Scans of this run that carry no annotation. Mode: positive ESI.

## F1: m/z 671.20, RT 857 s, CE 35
very strong [above 60% of base peak]: [481.14]
medium [5-25%]: [307.02 387.09 480.09 482.11 518.93 519.18 523.19]
weak [below 5%]: [297.04 479.06 479.27 524.13 653.11]

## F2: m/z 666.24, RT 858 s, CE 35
very strong [above 60% of base peak]: [648.73]
strong [25-60%]: [458.74 516.55]
medium [5-25%]: [284.88 307.04 324.96 326.75 364.56 364.86 365.77 456.88 474.72 496.55 630.82]

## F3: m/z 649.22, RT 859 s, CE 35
very strong [above 60% of base peak]: [458.75 516.58]
strong [25-60%]: [284.88 306.90 324.74 324.99 326.81 342.72 364.65 456.90 520.13 630.86]
medium [5-25%]: [308.99 474.78]

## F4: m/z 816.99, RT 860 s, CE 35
very strong [above 60% of base peak]: [439.90]
strong [25-60%]: [437.88 441.90]
medium [5-25%]: [241.96 343.94 345.87 347.79 347.99 438.79 438.99 440.95 443.91 533.89]
weak [below 5%]: [535.78]

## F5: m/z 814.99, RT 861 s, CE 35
very strong [above 60% of base peak]: [437.90 439.82]
strong [25-60%]: [441.81]
medium [5-25%]: [241.74 241.93 343.92 345.83 438.96 440.94 457.34 531.73 531.95 533.82 534.02]

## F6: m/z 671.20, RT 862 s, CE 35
very strong [above 60% of base peak]: [481.06]
medium [5-25%]: [307.07 387.02 482.12 519.11 523.05 595.11]

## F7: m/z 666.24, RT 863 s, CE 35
very strong [above 60% of base peak]: [648.65]
strong [25-60%]: [458.75 516.56]
medium [5-25%]: [284.85 306.74 324.96 326.77 364.81 456.71 456.98 474.74 496.53 630.46 630.86]

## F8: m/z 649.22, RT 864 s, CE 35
very strong [above 60% of base peak]: [458.77]
strong [25-60%]: [284.88 306.77 324.96 326.66 326.90 364.70 456.94 516.52 516.76 630.98]
medium [5-25%]: [308.93 322.83 516.29]

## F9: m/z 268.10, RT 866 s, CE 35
very strong [above 60% of base peak]: [135.97]
medium [5-25%]: [136.95]

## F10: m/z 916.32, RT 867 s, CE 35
very strong [above 60% of base peak]: [268.00]
medium [5-25%]: [269.04 611.11]

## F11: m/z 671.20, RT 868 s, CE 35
very strong [above 60% of base peak]: [481.06]
medium [5-25%]: [307.04 387.05 482.10 519.14 523.10 595.19 635.12]
weak [below 5%]: [480.07 483.14 579.03]

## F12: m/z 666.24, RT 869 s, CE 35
very strong [above 60% of base peak]: [648.71]
strong [25-60%]: [458.65 458.93 516.58]
medium [5-25%]: [284.86 325.05 364.72 365.92 456.92 516.25 535.97 630.64 630.82 631.02]

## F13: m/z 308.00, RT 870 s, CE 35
very strong [above 60% of base peak]: [243.99 265.91 279.88]
strong [25-60%]: [201.87]
medium [5-25%]: [174.88 179.91 208.01 208.99 237.77 244.98 245.99 266.85 280.94]
weak [below 5%]: [222.85]

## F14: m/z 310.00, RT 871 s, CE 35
very strong [above 60% of base peak]: [245.92 267.82 281.91]
strong [25-60%]: [243.91]
medium [5-25%]: [176.90 201.83 203.89 208.97 244.93 246.95 268.91 280.89 281.08 282.92]

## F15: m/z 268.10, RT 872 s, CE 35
very strong [above 60% of base peak]: [135.95]
medium [5-25%]: [137.00]

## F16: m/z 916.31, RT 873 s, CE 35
very strong [above 60% of base peak]: [268.04]
medium [5-25%]: [269.00]

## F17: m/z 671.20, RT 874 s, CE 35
very strong [above 60% of base peak]: [481.06]
medium [5-25%]: [307.07 387.04 403.95 479.05 480.12 482.09 519.09 523.10 595.13]

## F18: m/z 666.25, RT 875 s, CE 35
very strong [above 60% of base peak]: [648.69]
strong [25-60%]: [458.70 516.71]
medium [5-25%]: [284.80 285.09 325.03 326.66 364.72 456.76 457.04 516.39 630.25 630.55 630.84]

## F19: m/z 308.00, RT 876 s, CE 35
very strong [above 60% of base peak]: [243.99 279.91]
strong [25-60%]: [201.95 245.00 265.90]
medium [5-25%]: [174.90 207.99 208.99 266.90 280.82]
weak [below 5%]: [179.93]

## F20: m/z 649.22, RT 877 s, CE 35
very strong [above 60% of base peak]: [458.73 516.64]
strong [25-60%]: [284.87 306.77 307.00 324.92 326.70 364.56 364.81 456.64 456.91]
medium [5-25%]: [342.74 474.83 630.88]

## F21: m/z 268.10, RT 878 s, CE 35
very strong [above 60% of base peak]: [135.91]
medium [5-25%]: [136.96]

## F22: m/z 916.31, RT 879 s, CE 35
very strong [above 60% of base peak]: [267.99]
medium [5-25%]: [268.88 709.06 710.74 711.07 712.90]

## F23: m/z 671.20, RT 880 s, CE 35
very strong [above 60% of base peak]: [481.05]
medium [5-25%]: [307.03 387.07 482.12 519.12 523.03]
weak [below 5%]: [595.10 635.08]

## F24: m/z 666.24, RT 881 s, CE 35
very strong [above 60% of base peak]: [648.65]
strong [25-60%]: [458.74 516.69]
medium [5-25%]: [284.93 306.94 324.97 326.81 342.82 364.44 364.82 456.95 474.84 496.50 630.96]

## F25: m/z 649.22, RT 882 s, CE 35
very strong [above 60% of base peak]: [325.00 458.74]
strong [25-60%]: [284.95 306.91 326.71 327.03 364.65 364.86 456.83 457.00 516.46 516.73 516.99]
medium [5-25%]: [342.83]

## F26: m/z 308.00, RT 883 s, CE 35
very strong [above 60% of base peak]: [243.93 265.82 279.91]
strong [25-60%]: [201.90 244.91]
medium [5-25%]: [174.96 202.92 207.98 209.09 225.99 237.87 245.90 266.82 280.94]

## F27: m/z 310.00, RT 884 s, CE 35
very strong [above 60% of base peak]: [245.92 267.81 281.91]
strong [25-60%]: [203.87 243.93]
medium [5-25%]: [176.88 201.87 209.08 244.97 246.96 266.85 268.82 280.90 282.92]

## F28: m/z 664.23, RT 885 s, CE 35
very strong [above 60% of base peak]: [364.57 364.86]
strong [25-60%]: [210.93 254.91 264.82 306.81 438.68 496.28 496.58 628.39 628.68]
medium [5-25%]: [322.80 454.69 534.07]

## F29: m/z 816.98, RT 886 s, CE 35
very strong [above 60% of base peak]: [439.86]
strong [25-60%]: [437.92 441.83]
medium [5-25%]: [241.95 343.86 345.87 347.87 438.88 440.87 442.86 457.64 531.94 533.86 535.81]

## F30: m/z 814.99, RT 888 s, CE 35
very strong [above 60% of base peak]: [437.86 439.91]
medium [5-25%]: [242.04 343.86 345.92 438.89 440.92 441.96 455.48 457.48 531.86 533.74 533.95 618.98]

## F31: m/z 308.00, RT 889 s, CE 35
very strong [above 60% of base peak]: [243.99 265.90 279.84]
strong [25-60%]: [201.94 244.96]
medium [5-25%]: [174.82 203.00 208.00 208.90 209.09 225.92 226.05 266.86 280.86]

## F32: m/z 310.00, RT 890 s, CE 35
very strong [above 60% of base peak]: [245.95 267.83 281.99]
strong [25-60%]: [243.94]
medium [5-25%]: [176.92 201.91 203.88 209.04 210.00 244.96 246.98 266.82 280.96 282.98]

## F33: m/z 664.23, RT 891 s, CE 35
very strong [above 60% of base peak]: [364.68]
strong [25-60%]: [264.87 306.91 438.57 496.54 534.05 628.56]
medium [5-25%]: [211.00 254.96 322.78 405.01 454.59 460.63 496.09]

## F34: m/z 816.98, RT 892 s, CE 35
very strong [above 60% of base peak]: [439.91]
strong [25-60%]: [437.92 441.82]
medium [5-25%]: [241.95 343.87 345.88 438.87 440.85 457.52 533.91 535.82 618.99]
weak [below 5%]: [347.87 531.84]

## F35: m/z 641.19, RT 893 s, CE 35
very strong [above 60% of base peak]: [383.05 512.09]
medium [5-25%]: [384.00 513.07 623.05 624.14]

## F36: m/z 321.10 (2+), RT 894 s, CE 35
very strong [above 60% of base peak]: [129.92 256.51 383.01]
strong [25-60%]: [312.40 512.07]
medium [5-25%]: [247.40 256.96 257.55 289.47 313.03 384.05 385.09 513.09 552.00]

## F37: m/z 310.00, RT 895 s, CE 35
very strong [above 60% of base peak]: [245.99 281.92]
strong [25-60%]: [243.97 267.87]
medium [5-25%]: [176.90 201.94 203.93 208.92 245.04 246.98 268.88 280.97 282.82 283.00]

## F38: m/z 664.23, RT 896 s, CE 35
very strong [above 60% of base peak]: [364.75 534.02]
strong [25-60%]: [405.05 438.61]
medium [5-25%]: [254.92 264.77 306.66 306.91 322.79 496.53 535.12 536.09 628.10 628.60]

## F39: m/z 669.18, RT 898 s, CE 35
very strong [above 60% of base peak]: [479.09]
strong [25-60%]: [387.00 609.09]
medium [5-25%]: [305.08 419.01 480.05 481.05 519.14 520.91 521.12 609.97 610.17 650.97 651.22]

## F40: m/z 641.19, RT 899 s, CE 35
very strong [above 60% of base peak]: [383.07 512.05]
medium [5-25%]: [384.01 513.05 623.11]
weak [below 5%]: [624.14]

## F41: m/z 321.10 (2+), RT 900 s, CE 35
very strong [above 60% of base peak]: [129.96 256.49 383.04 512.09]
strong [25-60%]: [289.46 312.51]
medium [5-25%]: [256.93 257.46 312.00 313.05 384.03 422.97 513.03 552.01]

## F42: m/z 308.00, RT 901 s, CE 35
very strong [above 60% of base peak]: [243.95 279.96]
strong [25-60%]: [201.86 244.99 265.86]
medium [5-25%]: [174.95 208.04 208.97 266.84 280.98]
weak [below 5%]: [179.95]

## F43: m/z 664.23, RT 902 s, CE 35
very strong [above 60% of base peak]: [534.09]
strong [25-60%]: [364.74]
medium [5-25%]: [254.82 264.80 306.86 405.06 438.48 438.76 496.46 535.08 536.04 628.62 628.90 645.05]

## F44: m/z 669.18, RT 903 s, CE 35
very strong [above 60% of base peak]: [479.13]
strong [25-60%]: [609.12]
medium [5-25%]: [305.04 387.11 419.04 480.10 518.92 519.17 521.11 610.12 633.06 651.08]
weak [below 5%]: [388.09 577.14]

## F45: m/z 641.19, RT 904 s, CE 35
very strong [above 60% of base peak]: [383.08 512.03]
medium [5-25%]: [384.05 513.01 623.14 624.15]

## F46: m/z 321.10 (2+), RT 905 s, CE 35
very strong [above 60% of base peak]: [129.95 256.53 382.97]
strong [25-60%]: [256.94 312.49 512.05]
medium [5-25%]: [257.47 289.54 289.99 312.13 313.10 384.00 513.08 552.07]

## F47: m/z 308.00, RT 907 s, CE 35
very strong [above 60% of base peak]: [243.92 265.86 279.96]
strong [25-60%]: [201.90 244.99]
medium [5-25%]: [174.90 207.91 208.91 266.86 280.90]
weak [below 5%]: [180.02]

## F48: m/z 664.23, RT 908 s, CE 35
very strong [above 60% of base peak]: [534.10]
strong [25-60%]: [364.79]
medium [5-25%]: [264.84 306.86 405.04 438.66 454.60 496.31 496.66 535.00 536.05 628.34 628.64 645.06]

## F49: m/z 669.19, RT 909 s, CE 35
very strong [above 60% of base peak]: [479.05]
strong [25-60%]: [609.02]
medium [5-25%]: [304.99 387.03 419.04 480.06 519.10 521.09 610.08 650.89 651.17]

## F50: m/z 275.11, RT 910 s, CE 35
very strong [above 60% of base peak]: [184.94 228.95 256.97]
strong [25-60%]: [184.73 225.05 227.88 228.30 230.05 230.73 230.92 252.73 252.93 257.96 258.88]

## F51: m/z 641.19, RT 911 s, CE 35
very strong [above 60% of base peak]: [383.05 512.04]
medium [5-25%]: [384.08 494.12 513.10 623.17]
weak [below 5%]: [624.06]

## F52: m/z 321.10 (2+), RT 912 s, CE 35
very strong [above 60% of base peak]: [129.90 256.43 383.07]
strong [25-60%]: [257.03 312.50 512.00]
medium [5-25%]: [257.49 289.46 312.12 313.03 384.10 423.00 513.00 551.97]

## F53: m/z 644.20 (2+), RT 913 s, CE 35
very strong [above 60% of base peak]: [385.09 512.09 514.05]
strong [25-60%]: [383.02]
medium [5-25%]: [321.05 321.55 364.72 384.10 386.05 513.03 515.01 623.00 625.05 626.05]

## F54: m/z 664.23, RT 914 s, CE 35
very strong [above 60% of base peak]: [534.13]
strong [25-60%]: [364.75 405.04]
medium [5-25%]: [254.99 264.84 306.76 307.02 438.67 496.21 496.51 535.13 536.07 628.53 645.04]

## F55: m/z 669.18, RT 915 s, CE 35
very strong [above 60% of base peak]: [479.06]
strong [25-60%]: [609.12]
medium [5-25%]: [305.00 386.97 419.05 480.07 519.02 521.09 610.09 651.04]
weak [below 5%]: [577.15 593.03]

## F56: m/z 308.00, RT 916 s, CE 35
very strong [above 60% of base peak]: [244.02 265.89 279.99]
strong [25-60%]: [201.96 245.00]
medium [5-25%]: [174.87 208.01 208.98 211.08 266.91 280.99]
weak [below 5%]: [179.99 210.95 237.96]

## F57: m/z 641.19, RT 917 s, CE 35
very strong [above 60% of base peak]: [383.03 512.06]
medium [5-25%]: [384.05 513.05 623.06 624.14]
weak [below 5%]: [494.10]

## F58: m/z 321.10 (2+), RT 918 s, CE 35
very strong [above 60% of base peak]: [129.96 256.48 383.08]
strong [25-60%]: [256.99 312.53 512.01]
medium [5-25%]: [257.46 289.53 312.00 312.99 383.93 512.87 513.09 552.05]

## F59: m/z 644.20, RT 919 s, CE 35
very strong [above 60% of base peak]: [384.99 514.06]
strong [25-60%]: [383.01 512.07]
medium [5-25%]: [321.00 383.97 385.75 386.00 513.03 515.04 623.15 625.05 625.26 626.14]

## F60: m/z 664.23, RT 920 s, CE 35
very strong [above 60% of base peak]: [534.13]
strong [25-60%]: [405.02]
medium [5-25%]: [364.78 516.05 535.13 536.09 645.08]
weak [below 5%]: [376.04 406.11 407.03 518.04 646.10 647.04]

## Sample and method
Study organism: Lotus japonicus
Instrument: LTQ-FT (Thermo Fisher Scientific)
Sample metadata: organism: Lotus japonicus; tissue: stem; ecotype: B-129
Project: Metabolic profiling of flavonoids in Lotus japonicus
